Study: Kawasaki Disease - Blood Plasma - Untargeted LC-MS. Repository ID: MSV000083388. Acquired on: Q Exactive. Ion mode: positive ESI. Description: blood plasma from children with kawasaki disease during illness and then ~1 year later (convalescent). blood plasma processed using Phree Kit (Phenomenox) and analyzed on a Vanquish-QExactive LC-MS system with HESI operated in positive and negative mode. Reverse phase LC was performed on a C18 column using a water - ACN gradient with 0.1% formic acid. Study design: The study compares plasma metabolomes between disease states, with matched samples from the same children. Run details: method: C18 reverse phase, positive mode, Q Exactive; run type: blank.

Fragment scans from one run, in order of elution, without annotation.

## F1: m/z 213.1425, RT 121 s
- high, >50%: 213.1423
- mid, 10-50%: 129.0481, 145.0436, 179.0997, 195.1315, 197.1105
- low, <10%: 73.9830, 84.9598, 111.0346, 131.0277, 164.8432

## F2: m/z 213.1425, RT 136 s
- high, >50%: 213.1421
- mid, 10-50%: 129.0481, 145.0427, 149.9399, 195.1307
- low, <10%: 131.0269, 197.1104

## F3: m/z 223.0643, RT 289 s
- high, >50%: 84.9600, 223.0632
- mid, 10-50%: 69.0454, 219.0676

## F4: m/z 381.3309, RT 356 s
- high, >50%: 381.3302
- mid, 10-50%: 129.0481, 145.0433
- low, <10%: 58.0156, 103.9655, 167.8493, 173.7933, 195.0147, 280.9055, 363.3177

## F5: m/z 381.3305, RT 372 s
- high, >50%: 381.3304
- mid, 10-50%: 129.0478, 145.0432
- low, <10%: 108.1370, 135.8589, 227.0118, 266.7600, 363.3202, 365.3011, 374.7603

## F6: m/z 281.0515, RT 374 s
- high, >50%: 73.0472, 266.9996, 281.0523
- mid, 10-50%: 63.8998, 91.0571, 167.9099

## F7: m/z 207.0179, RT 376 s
- high, >50%: 115.9643
- mid, 10-50%: 121.0649, 124.0871, 133.9749, 184.0016
- low, <10%: 57.0059, 81.8823, 83.0608, 84.9462, 87.0442, 102.9560, 116.9720, 119.8329, 142.9759, 148.0869, 156.9913, 165.1139, 165.1830, 165.9913, 166.0972, 173.1976
